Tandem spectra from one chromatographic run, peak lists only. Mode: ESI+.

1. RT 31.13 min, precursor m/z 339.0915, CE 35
mz,Abundance
158.9164,3.6
162.8934,12.0
176.8348,9.2
209.8806,3.4
232.1263,11.6
234.2152,3.8
259.2113,3.6
264.0350,21.4
265.2261,4.0
285.1288,3.6
291.1941,3.5
298.1317,5.7
303.0002,13.9
311.1315,3.5
321.2233,100.0
322.1552,6.7
324.0472,3.4
330.0641,11.5

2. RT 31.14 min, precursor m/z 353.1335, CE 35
mz,Abundance
335.1478,100.0
336.2191,33.0
344.3513,2.6

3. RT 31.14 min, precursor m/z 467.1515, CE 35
mz,Abundance
174.1643,23.4
260.2103,58.1
288.1064,40.1
305.0693,31.0
306.0564,36.0
312.2305,19.9
337.2319,56.0
338.3093,32.9
366.0211,23.1
380.1436,54.3
392.7070,27.0
396.8547,22.7
401.3292,20.1
403.1932,57.2
422.1622,89.0
432.5026,43.1
449.2959,100.0
450.1370,95.6

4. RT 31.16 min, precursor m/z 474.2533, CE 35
mz,Abundance
135.0278,100.0
178.1256,6.6
180.1832,3.0
241.0204,4.4
248.2167,7.0
258.8511,4.9
260.1050,4.3
295.0207,9.8
296.1447,15.3
296.9097,12.0
310.1727,3.5
312.2065,2.8
327.1750,5.2
342.2189,13.1
391.7246,3.8
429.1504,10.8
430.2750,7.4
456.1666,8.4

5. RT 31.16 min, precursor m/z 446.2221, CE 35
mz,Abundance
135.0683,100.0
266.9290,10.5
296.7051,48.5
427.3607,2.4

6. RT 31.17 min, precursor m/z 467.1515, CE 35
mz,Abundance
259.2112,19.6
269.0871,16.4
288.0354,46.3
299.1772,22.1
335.2512,72.8
337.3234,28.5
362.8636,39.4
365.0785,16.6
381.2079,43.4
391.1422,20.9
393.1980,17.3
424.7034,18.5
431.2639,18.0
438.2957,23.1
448.2271,100.0
449.2594,76.5
452.3024,18.3
457.9093,34.8

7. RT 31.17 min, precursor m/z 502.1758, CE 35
mz,Abundance
213.0239,3.1
231.0707,29.0
248.8494,21.7
260.8940,4.9
273.0009,5.5
285.0077,2.2
290.9561,17.9
303.0253,9.8
320.9948,6.7
326.1696,2.6
370.8645,2.7
373.2269,5.3
388.9793,35.1
406.3291,13.9
406.9931,59.3
424.7594,100.0
484.3028,3.7

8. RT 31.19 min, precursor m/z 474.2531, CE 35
mz,Abundance
135.0121,100.0
178.0598,8.5
231.1568,5.4
240.7528,5.5
266.8737,15.4
294.8802,9.3
296.0307,9.3
296.7954,12.2
309.2321,4.4
342.1046,11.4
344.0229,3.6
345.1404,3.2
377.2634,3.7
428.3597,4.3
429.2458,14.3
430.1772,3.1
456.4943,12.1
465.2534,8.0

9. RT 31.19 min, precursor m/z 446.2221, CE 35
mz,Abundance
134.9894,100.0
266.8404,13.0
284.2479,2.0
295.0225,2.2
295.9320,12.7
296.7947,37.9
427.3531,3.2
428.2186,5.2
428.8838,3.0

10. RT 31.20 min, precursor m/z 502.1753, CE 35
mz,Abundance
212.9733,2.9
230.9410,23.1
248.9456,19.1
260.9152,6.0
273.1088,5.8
291.0975,17.3
302.8455,10.0
321.0430,4.6
326.1996,3.3
371.1932,2.3
373.2509,2.8
388.9784,37.2
406.9231,70.3
424.1491,7.2
424.8471,100.0
466.2557,2.4
466.9967,2.2
484.2484,2.3

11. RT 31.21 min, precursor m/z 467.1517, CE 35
mz,Abundance
155.1116,35.8
276.2109,70.4
291.3508,43.2
304.1798,47.0
320.2736,52.5
328.2091,39.3
335.2173,90.0
363.3833,50.9
369.3374,66.5
381.2457,41.6
392.4456,48.3
401.1282,38.9
409.3867,34.5
421.6871,70.3
444.3727,37.4
448.2296,79.3
449.2825,81.1
457.7686,100.0

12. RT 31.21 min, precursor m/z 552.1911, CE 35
mz,Abundance
162.9969,13.5
178.8134,24.6
196.9869,21.3
221.1178,3.1
263.1512,7.9
303.0720,6.0
305.2047,3.9
319.8284,12.9
320.9553,100.0
323.0655,17.0
337.0686,24.1
338.8961,65.2
341.2081,4.2
356.1875,32.5
358.7719,24.8
533.2842,3.4
534.1445,11.5
534.8262,14.4

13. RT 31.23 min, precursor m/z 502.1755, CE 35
mz,Abundance
231.0923,25.3
248.8689,21.0
261.0354,6.9
273.0677,3.7
284.9937,3.0
290.9840,23.1
303.0076,13.4
320.8459,7.3
371.0930,3.9
389.0382,31.2
407.1421,50.5
424.1497,7.1
424.8498,100.0
442.1398,2.2
484.1655,2.8

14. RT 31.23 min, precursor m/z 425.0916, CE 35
mz,Abundance
217.0202,6.5
231.1770,13.4
235.0806,5.9
243.0643,12.8
248.8228,32.8
251.2332,8.6
263.3012,7.1
273.1809,7.6
278.1285,7.2
303.0107,15.9
365.1723,9.0
371.0023,7.5
379.1444,14.7
381.1218,5.9
389.0645,47.9
406.4044,51.4
407.2500,100.0
415.9906,23.4

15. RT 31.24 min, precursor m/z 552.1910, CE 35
mz,Abundance
162.9423,7.1
178.9977,16.1
196.9073,22.5
221.0904,7.5
238.8711,7.7
263.0872,12.0
302.9434,6.6
305.2206,10.8
320.1702,11.1
320.9421,100.0
323.1039,10.2
337.1664,15.1
338.8963,53.6
356.1517,34.4
358.3443,5.0
359.0646,15.0
534.1525,21.6
534.9308,14.3

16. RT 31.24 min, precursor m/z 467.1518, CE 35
mz,Abundance
273.0874,15.3
276.3155,16.0
287.2918,24.4
335.0117,35.1
337.9160,16.1
363.1781,41.0
380.8705,18.0
392.1794,37.0
412.2142,16.1
414.7944,15.3
416.9968,19.7
423.2640,19.9
430.4305,34.1
444.4914,14.8
448.4002,84.3
449.1963,100.0
450.4956,15.2
458.3302,21.6

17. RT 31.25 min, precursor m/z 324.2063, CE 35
mz,Abundance
212.1403,3.9
268.1586,100.0

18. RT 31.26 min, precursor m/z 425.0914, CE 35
mz,Abundance
212.9880,9.6
230.9270,23.9
231.8430,9.7
248.7376,15.6
260.7455,6.8
295.9211,6.8
302.8906,9.7
321.1388,9.3
335.2101,7.0
378.9383,22.6
381.3474,7.1
384.1077,5.6
388.8089,21.8
389.4526,7.5
401.6796,7.0
406.3631,35.2
407.0796,100.0
408.3786,10.9

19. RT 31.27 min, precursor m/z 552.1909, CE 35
mz,Abundance
159.0413,6.3
162.9967,20.1
178.9254,26.1
196.9761,28.5
211.1987,6.0
263.0294,14.0
284.7546,6.3
302.8265,8.7
305.1917,8.9
320.2149,26.0
321.0130,100.0
323.1140,11.4
336.9887,20.3
338.8253,61.0
356.0847,42.0
533.5722,13.8
534.2131,7.1
534.8698,24.1

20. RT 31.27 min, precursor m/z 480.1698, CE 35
mz,Abundance
232.9128,3.4
268.7285,3.3
281.0684,4.8
281.9995,12.9
282.7669,11.9
311.1248,5.6
317.9023,4.2
325.1582,9.2
333.9141,11.0
340.7663,5.2
349.0850,3.3
426.3897,6.4
427.1042,9.1
443.4142,7.6
444.6632,100.0
462.1565,37.3
463.0681,5.2
471.2561,4.6

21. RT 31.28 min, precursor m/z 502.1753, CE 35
mz,Abundance
230.9397,29.0
232.0396,14.3
248.8783,18.9
250.0177,12.3
274.0348,7.0
290.8647,14.5
291.9148,20.7
303.0024,10.4
304.0421,10.7
320.7347,13.0
374.1057,5.6
389.1527,19.0
390.1379,36.5
406.9960,37.9
407.9622,94.3
424.8162,70.3
425.9489,100.0
485.3651,8.6

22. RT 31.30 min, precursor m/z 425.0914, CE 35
mz,Abundance
230.9918,45.3
233.0619,7.7
242.9308,5.4
243.9753,6.7
248.8668,15.4
250.9825,6.0
302.7991,22.5
305.3375,6.1
310.0904,5.6
321.1772,8.6
335.2024,9.6
378.8713,16.0
379.7126,13.2
389.1353,49.4
402.0007,7.6
402.8253,6.7
407.2067,100.0
416.3513,5.5

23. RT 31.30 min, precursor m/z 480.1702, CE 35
mz,Abundance
214.9456,6.6
217.0521,5.3
233.0942,11.5
281.1759,6.3
282.2361,13.7
282.8708,14.3
318.0833,9.8
325.0737,18.4
334.3152,8.1
350.2032,7.5
376.1143,4.9
426.9093,25.9
438.8745,5.2
444.0930,48.0
444.8326,100.0
450.2387,9.7
461.4340,14.2
462.2835,32.6

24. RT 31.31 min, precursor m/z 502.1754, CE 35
mz,Abundance
230.9872,26.3
232.0196,12.5
248.8973,13.8
249.8588,12.3
290.9759,14.3
291.9749,15.0
303.2025,11.1
304.1398,8.6
320.6649,9.9
321.9478,9.0
389.2213,26.8
390.1675,15.3
407.0047,36.9
408.0443,61.7
424.8051,41.9
425.8146,100.0
467.0038,7.0
485.2039,12.9

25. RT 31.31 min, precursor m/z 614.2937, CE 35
mz,Abundance
195.0206,44.6
241.1982,25.7
264.1994,33.2
291.0005,75.6
331.6685,27.9
424.3939,100.0
425.0975,59.8
436.7236,35.4
480.4095,30.7
484.1016,44.4
485.3074,25.2
553.9044,36.5
578.3615,37.7
586.5389,26.9
589.7230,55.8
595.4082,54.9
597.2901,33.6
601.3538,28.2

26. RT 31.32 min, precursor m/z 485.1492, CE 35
mz,Abundance
203.0999,20.3
213.1911,5.6
263.2590,7.4
280.1222,10.1
281.1309,7.9
282.2074,5.6
309.1697,100.0
347.2699,15.4
353.2415,5.6
365.2101,4.8
369.2470,4.8
379.1900,16.9
441.4965,8.1
448.8722,7.2
454.4163,5.9
456.1328,6.1
466.3358,10.1
467.3146,18.1

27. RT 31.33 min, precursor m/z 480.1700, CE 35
mz,Abundance
215.0678,6.3
233.1261,8.2
318.1253,5.5
324.9722,19.7
334.0775,4.3
360.2994,4.5
413.2908,6.0
417.1887,4.8
426.4410,16.5
427.1974,5.1
431.4404,4.4
433.1281,7.8
443.3120,11.5
443.9309,13.9
444.8335,100.0
461.0363,14.5
462.2815,35.1
471.0632,4.5

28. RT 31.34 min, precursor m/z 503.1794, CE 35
mz,Abundance
230.8682,16.0
231.9401,15.3
248.9371,14.0
250.1462,9.4
262.0399,5.9
291.1695,10.7
292.0883,14.9
302.8937,7.4
303.8858,7.6
371.1743,5.8
388.9121,8.1
390.0903,32.8
406.4059,7.8
407.1961,37.7
407.9979,48.8
424.8506,51.2
425.9358,100.0
485.2060,29.1

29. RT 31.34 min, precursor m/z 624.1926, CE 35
mz,Abundance
211.1427,8.4
282.7313,2.7
300.0948,86.3
444.1490,3.1
462.2028,100.0
494.8969,2.1
606.2851,6.7

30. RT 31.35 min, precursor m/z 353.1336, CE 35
mz,Abundance
182.0607,4.7
335.1356,100.0
336.1804,18.9
344.3397,2.6

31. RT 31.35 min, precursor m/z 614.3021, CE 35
mz,Abundance
272.1772,28.8
273.1492,20.9
291.8812,31.0
319.1567,22.5
424.7443,42.8
442.3132,31.4
451.2629,28.9
452.3383,28.1
482.1680,30.2
484.9362,60.5
538.5422,42.1
553.1157,26.5
562.1799,18.9
578.0606,17.3
595.4786,30.9
596.3882,100.0
600.3193,21.8
603.5114,48.1

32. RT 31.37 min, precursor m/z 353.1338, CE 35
mz,Abundance
182.0897,4.2
335.1446,100.0
336.2535,15.4

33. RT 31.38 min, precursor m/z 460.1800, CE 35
mz,Abundance
134.0778,4.4
152.0596,11.2
170.0975,20.0
212.9838,2.6
247.0541,5.4
298.2602,2.6
326.2217,31.6
327.3305,9.0
406.3525,4.7
424.2398,15.1
442.2278,100.0

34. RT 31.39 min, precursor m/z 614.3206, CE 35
mz,Abundance
408.1558,28.3
417.7031,34.7
424.2267,44.2
424.9583,32.3
437.7068,60.2
444.9524,21.7
453.2314,24.5
462.2346,23.7
482.3141,24.2
543.4460,35.7
552.5369,39.7
570.2136,24.1
577.4667,28.9
582.9440,21.3
591.4283,25.2
595.4532,78.4
596.3183,100.0
597.4153,43.2

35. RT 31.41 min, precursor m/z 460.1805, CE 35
mz,Abundance
134.0579,3.8
152.0658,14.3
170.1163,22.9
213.0703,2.1
247.1654,3.4
298.2490,3.2
308.1034,2.0
326.2543,32.3
327.3206,6.4
344.2905,2.1
406.3136,4.4
424.2231,18.6
441.4882,6.5
442.2182,100.0

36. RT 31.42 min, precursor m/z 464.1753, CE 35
mz,Abundance
130.9845,12.1
150.0945,19.1
176.9665,24.1
218.9985,46.0
241.0631,20.0
258.0289,14.2
258.9187,77.2
261.0396,33.8
279.1068,42.1
294.9453,72.6
312.1549,45.1
314.8123,100.0
317.0932,9.8
332.1882,38.5
335.1465,29.1
445.8054,33.7
446.5462,24.1
454.8318,9.6

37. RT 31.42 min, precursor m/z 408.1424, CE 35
mz,Abundance
176.0818,5.6
261.0872,5.9
262.0439,8.6
279.0917,100.0
390.2690,6.2

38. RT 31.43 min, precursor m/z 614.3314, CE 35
mz,Abundance
288.2805,25.6
290.9413,27.7
346.4133,27.1
372.0056,33.9
406.8893,32.1
424.9547,51.7
426.1731,46.2
434.5182,23.5
481.2435,29.1
482.5272,27.8
485.2271,25.0
489.8226,99.2
496.2177,40.9
529.9757,27.2
544.4614,43.9
553.9921,42.5
582.4861,23.7
601.3812,100.0

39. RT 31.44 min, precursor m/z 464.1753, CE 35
mz,Abundance
131.0605,19.7
150.0129,25.8
177.0409,47.0
219.0291,51.2
240.8549,12.2
248.8819,11.8
258.2754,27.1
259.0970,42.8
261.1142,45.8
266.8321,13.6
278.9077,53.1
294.9602,60.5
312.0688,40.6
314.8238,100.0
332.2076,63.8
335.1391,17.5
446.1667,30.5
454.9254,10.1

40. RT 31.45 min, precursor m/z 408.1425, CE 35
mz,Abundance
176.0731,4.1
261.1448,7.1
262.0869,10.4
279.0509,100.0
390.0318,5.2

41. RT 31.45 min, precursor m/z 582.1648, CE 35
mz,Abundance
165.0392,10.4
189.0683,12.9
206.9919,42.2
231.0025,44.2
248.9965,84.6
255.0921,11.1
298.2036,14.1
302.7608,10.9
330.2038,22.6
335.1179,13.8
353.0074,92.4
388.9867,53.2
406.1860,12.9
406.9391,25.5
419.1764,100.0
420.1973,22.8
442.1298,16.5
563.3688,12.5

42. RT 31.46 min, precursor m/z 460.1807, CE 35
mz,Abundance
134.0962,6.9
152.0606,14.6
170.0120,19.2
213.1170,2.0
247.1880,8.8
298.2442,3.3
313.2052,4.4
326.2375,36.5
327.1665,10.0
331.2227,3.1
406.3435,7.5
424.2603,20.7
442.2542,100.0
450.8507,3.2

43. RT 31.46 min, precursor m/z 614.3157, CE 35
mz,Abundance
248.8480,23.6
326.7927,25.1
349.8839,24.4
404.3493,28.0
407.2525,27.6
424.8297,78.2
452.5020,47.0
481.4294,23.6
482.1270,25.5
520.3170,52.0
526.0379,26.1
554.0215,45.3
555.0724,41.3
559.9044,26.5
590.4495,46.9
595.3563,21.1
596.5882,100.0
602.0133,41.6

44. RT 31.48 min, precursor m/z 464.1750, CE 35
mz,Abundance
130.9864,16.3
149.9988,23.3
177.0089,43.1
219.0816,65.6
241.0379,13.7
248.9938,18.0
258.2723,42.6
259.0259,44.3
261.1831,28.6
266.8898,9.5
277.0483,8.2
279.1428,43.8
295.0071,76.1
312.0868,35.2
314.8663,100.0
332.1940,46.0
445.2527,13.1
446.1978,25.5

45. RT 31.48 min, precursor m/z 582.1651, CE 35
mz,Abundance
189.0303,29.7
207.0984,54.0
230.9883,49.7
249.1659,98.2
285.0780,8.7
298.1913,15.9
317.1219,10.7
330.1437,13.3
335.0281,19.0
353.0119,100.0
389.0627,60.7
406.3065,11.0
407.1237,32.4
419.2383,55.0
420.2798,14.0
424.7590,15.1
442.0944,26.7
563.3095,9.9

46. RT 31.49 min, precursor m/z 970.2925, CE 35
mz,Abundance
337.1927,48.1
344.9977,3.6
390.9645,6.4
431.1804,4.8
466.2061,53.5
484.1494,39.0
517.0732,5.5
628.2739,13.0
646.1808,45.8
679.3890,20.1
738.2010,6.1
790.1300,18.8
808.1827,100.0
823.3674,8.9
841.2986,32.6
876.8231,4.3
951.1328,4.4
952.3826,31.3

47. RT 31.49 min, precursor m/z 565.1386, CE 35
mz,Abundance
231.1878,22.7
265.0309,22.7
327.3634,28.0
371.2308,20.6
389.4066,40.6
403.3039,47.6
417.4955,35.1
426.6529,28.1
431.2358,53.0
479.2015,27.0
489.4236,56.7
499.3599,36.9
506.2791,40.5
508.0743,27.9
529.6096,45.3
546.3284,27.0
547.2318,100.0
552.8258,51.1

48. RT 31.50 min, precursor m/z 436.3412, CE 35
mz,Abundance
149.1102,4.0
170.0201,6.0
188.0316,16.1
281.2644,3.1
289.9110,3.9
375.0415,2.3
390.9441,100.0
391.9891,6.1
398.8613,2.5
400.9187,4.2
418.3129,11.8
419.1013,2.3
421.2415,2.4
427.1125,3.4

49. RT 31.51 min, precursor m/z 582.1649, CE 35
mz,Abundance
165.0298,4.9
189.0755,23.0
207.0618,41.4
231.0887,51.4
249.0466,75.1
317.1397,7.1
323.1152,8.3
330.0565,4.4
334.9402,14.4
347.0173,5.4
353.1337,100.0
371.0395,7.9
389.0556,50.2
405.9025,11.4
406.9129,26.0
419.2773,15.5
420.2432,6.0
442.0534,14.9

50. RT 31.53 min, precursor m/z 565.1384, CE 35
mz,Abundance
308.2830,20.1
388.0384,30.7
389.2327,100.0
402.1501,21.0
407.2722,21.2
411.3260,31.2
417.8068,26.1
431.1192,52.3
434.0610,23.8
449.2277,31.6
474.9120,21.9
498.4351,23.2
504.9422,31.0
520.5555,23.7
531.1716,41.5
536.4907,21.0
546.3629,96.7
547.3116,51.1

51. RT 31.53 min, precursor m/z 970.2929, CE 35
mz,Abundance
337.1882,37.1
338.2753,7.0
391.1757,13.0
466.1595,61.5
467.2800,9.2
484.1288,46.5
485.0394,7.7
628.1848,9.0
646.1456,22.5
647.1313,6.6
679.0185,7.7
790.2071,10.5
808.1877,100.0
809.3013,26.0
841.2542,27.2
842.2960,13.7
952.3066,20.5
953.3052,7.9

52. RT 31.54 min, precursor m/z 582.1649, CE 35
mz,Abundance
165.0622,7.2
188.9622,30.5
207.0284,44.2
208.2482,12.3
231.0771,49.9
232.0629,11.5
248.9800,88.2
250.0840,23.9
335.0757,21.3
353.0621,100.0
354.1294,34.7
388.9374,52.7
389.9763,9.8
407.2525,16.9
408.1312,9.3
424.7634,12.4
442.0630,14.1
565.3931,7.2

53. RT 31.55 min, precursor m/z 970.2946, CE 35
mz,Abundance
337.0588,35.8
373.1795,2.9
391.1526,6.9
466.1819,67.4
484.1499,39.5
499.1959,3.2
517.1259,3.6
592.0092,2.2
628.2949,7.0
646.2510,24.8
679.2342,9.9
790.3758,10.9
808.2388,100.0
823.4802,4.4
841.3266,35.9
895.3655,7.8
934.3735,2.8
952.3400,17.6

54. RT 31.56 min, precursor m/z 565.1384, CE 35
mz,Abundance
206.1541,29.4
308.2206,72.5
338.4167,34.0
343.9741,61.1
358.0679,29.5
372.8459,39.5
389.2500,91.0
390.0792,39.6
426.4714,43.0
431.4137,50.0
432.3670,42.3
471.3578,35.6
517.0212,49.2
519.1317,42.2
527.0482,42.2
542.2888,36.9
546.1516,100.0
547.3195,77.1

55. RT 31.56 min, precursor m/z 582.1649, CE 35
mz,Abundance
165.0754,7.4
189.0139,24.7
207.0524,35.6
231.0533,36.6
248.9982,79.3
250.1698,15.0
317.0560,8.0
323.0327,8.9
335.0051,16.1
353.0285,100.0
354.1281,24.0
370.8082,9.7
388.8950,47.9
389.9501,13.5
406.0876,11.5
406.9783,26.1
424.8503,9.0
442.1420,17.7

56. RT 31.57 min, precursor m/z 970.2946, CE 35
mz,Abundance
337.1270,35.3
391.0901,11.4
448.4821,5.4
466.1473,68.5
467.2877,12.9
484.1076,46.9
485.1551,6.8
628.1528,9.6
646.1411,22.6
647.3709,7.2
679.1866,8.8
790.2415,11.2
808.2308,100.0
809.2739,19.1
841.2250,44.1
842.3743,16.1
952.2810,15.8
953.2930,9.1

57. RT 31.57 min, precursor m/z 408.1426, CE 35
mz,Abundance
122.9307,50.5
195.0451,10.7
212.9519,93.8
230.8391,8.2
258.7852,23.7
262.1476,19.3
263.1297,18.6
263.9640,8.5
277.0199,10.2
279.0851,32.1
280.1941,49.2
281.1556,100.0
364.1959,18.7
374.3912,19.3
375.0941,32.6
391.6719,20.1
392.3426,47.5
393.2943,9.9

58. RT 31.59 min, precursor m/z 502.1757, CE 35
mz,Abundance
178.9988,13.3
213.1146,3.1
231.0084,36.2
248.8215,24.3
260.9081,5.7
273.1376,6.5
284.9688,3.8
291.2301,13.8
302.9106,11.1
308.2149,48.3
320.8943,4.5
373.1007,7.6
389.0480,36.3
407.0448,66.1
424.2828,16.5
424.9078,100.0
457.4453,3.0
484.2923,11.9

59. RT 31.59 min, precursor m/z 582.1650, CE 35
mz,Abundance
165.0253,8.6
189.0844,24.0
207.1293,39.7
208.1112,6.7
230.9928,43.5
249.0199,70.8
250.1076,16.9
305.1671,6.7
323.0011,7.3
335.0031,16.6
353.0692,100.0
354.1673,22.3
371.1382,7.4
388.9593,53.1
389.9967,10.2
406.4903,18.4
407.2037,24.8
442.0522,19.6

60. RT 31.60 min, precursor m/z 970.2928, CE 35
mz,Abundance
337.1047,44.8
338.1438,7.9
391.2180,13.4
466.2347,100.0
467.2261,15.3
484.1643,55.6
628.1771,12.3
646.2232,30.1
647.3063,12.3
679.1861,20.8
790.4052,18.0
808.1664,93.4
809.2220,37.1
841.2940,53.3
842.2105,15.6
895.3208,9.1
952.3038,19.2
953.0922,11.6

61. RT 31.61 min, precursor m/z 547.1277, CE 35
mz,Abundance
371.2252,100.0
383.3565,26.0
385.0396,18.6
413.2545,17.6
415.2431,26.1
416.2711,21.4
417.2867,20.4
418.2125,37.7
453.4858,26.8
470.8573,22.0
481.0450,26.7
482.1419,31.8
501.2712,97.2
503.5176,20.5
510.9594,55.5
529.3181,50.9
533.4606,23.6
538.3281,39.9

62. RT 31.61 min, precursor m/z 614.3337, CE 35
mz,Abundance
294.9930,15.3
332.3418,15.1
342.3466,14.6
343.2071,14.9
406.7428,16.2
411.3301,12.8
416.4156,15.2
424.6990,15.0
438.0374,12.3
442.2479,28.8
484.5906,19.8
485.2952,25.4
506.0328,15.6
524.4550,12.1
526.3300,14.5
554.0485,22.1
561.2062,12.2
596.2261,100.0

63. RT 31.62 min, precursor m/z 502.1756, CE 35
mz,Abundance
161.9831,5.7
179.0759,19.3
231.0676,27.6
249.0694,21.2
260.7897,5.4
273.0802,7.1
290.9895,24.7
302.8073,11.5
308.1679,49.7
370.7398,6.5
373.0911,6.8
388.4500,6.3
389.1367,33.5
406.0613,7.6
407.0158,83.0
424.2519,14.0
424.8691,100.0
484.2917,5.8

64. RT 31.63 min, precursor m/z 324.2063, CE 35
mz,Abundance
212.0601,3.1
268.1537,100.0

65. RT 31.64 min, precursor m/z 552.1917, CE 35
mz,Abundance
162.8382,7.1
179.0643,15.4
197.0717,17.4
263.0726,12.8
320.2891,15.7
320.8893,100.0
323.0455,6.8
338.9039,56.7
356.0779,31.2
358.2425,12.3
358.9337,11.0
390.2038,10.1
423.3270,10.7
476.3460,16.1
487.8832,10.8
488.9829,6.8
534.2170,41.6
534.9379,22.4

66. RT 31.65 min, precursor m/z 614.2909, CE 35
mz,Abundance
213.1614,22.1
260.2256,22.8
276.2701,25.9
291.1523,44.2
328.3994,22.6
369.0975,16.9
406.8820,44.2
424.8737,44.8
426.1647,30.1
448.4512,18.2
450.7448,28.6
452.1753,39.0
484.8590,19.7
485.4605,47.7
513.6513,27.3
538.3843,26.5
595.1931,31.0
596.3564,100.0

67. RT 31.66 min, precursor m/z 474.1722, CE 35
mz,Abundance
327.2136,100.0
345.1729,27.3
456.2712,19.6

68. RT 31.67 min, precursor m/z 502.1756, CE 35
mz,Abundance
179.0689,20.5
230.9689,31.0
248.9873,20.4
260.8500,6.2
273.1423,6.1
290.9727,22.4
303.0591,11.9
308.1528,74.8
320.7277,9.1
370.9177,6.3
373.0705,11.0
389.1192,35.7
407.1848,49.5
424.2600,17.5
424.9916,100.0
466.7260,5.5
483.3988,5.8
484.3737,7.7

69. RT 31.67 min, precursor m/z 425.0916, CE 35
mz,Abundance
158.9500,7.0
199.1973,8.2
216.9272,15.1
231.0615,10.8
248.8781,14.3
250.1474,8.8
263.2924,7.1
277.0698,9.4
278.1902,9.0
302.8020,18.0
309.2330,7.1
359.7190,14.5
368.9223,12.6
371.2511,9.2
389.1141,16.3
406.3111,64.2
407.2252,100.0
416.0529,8.0

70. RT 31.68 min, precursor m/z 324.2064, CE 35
mz,Abundance
212.1454,3.1
268.1669,100.0

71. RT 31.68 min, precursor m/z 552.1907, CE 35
mz,Abundance
263.2530,14.7
287.2825,9.4
303.1319,16.0
309.1907,14.0
320.8215,100.0
335.7084,19.7
338.7651,46.7
344.0883,9.4
356.0704,39.5
358.7471,37.8
390.0224,22.7
419.2288,14.8
423.2155,21.1
487.4551,19.3
491.2776,18.6
533.5399,37.5
534.1836,70.4
534.9222,26.4

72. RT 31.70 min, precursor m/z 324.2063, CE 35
mz,Abundance
212.1227,2.9
268.1613,100.0

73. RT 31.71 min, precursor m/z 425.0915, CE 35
mz,Abundance
199.1977,12.1
217.0992,32.2
231.1246,19.1
232.0105,7.6
235.1929,13.7
249.1101,13.5
250.0913,7.5
344.7101,9.0
360.9374,11.2
363.3794,11.6
381.2742,8.3
387.9759,8.6
389.1679,25.9
396.4656,10.0
403.4373,18.6
406.1969,9.1
407.1270,100.0
416.6759,10.9

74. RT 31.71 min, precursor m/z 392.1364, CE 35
mz,Abundance
125.0641,2.4
141.0480,6.3
149.0359,21.9
166.0251,12.4
167.0714,5.9
184.1304,4.9
212.0321,100.0
230.0118,76.1
236.1383,4.4
245.1060,4.6
271.0674,3.4
272.0247,2.6
279.1146,4.8
326.2827,4.9
356.1606,6.7
374.2373,20.1

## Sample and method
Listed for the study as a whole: Petroselinum crispum, blank sample
Instrument: LTQ-FT (Thermo Fisher Scientific)
This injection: organism: Petroselinum crispum; treatment: cultivation shelf grown; cultivar: Paramount; tissue: root
Project: LC-MS analysis of parsley
Repository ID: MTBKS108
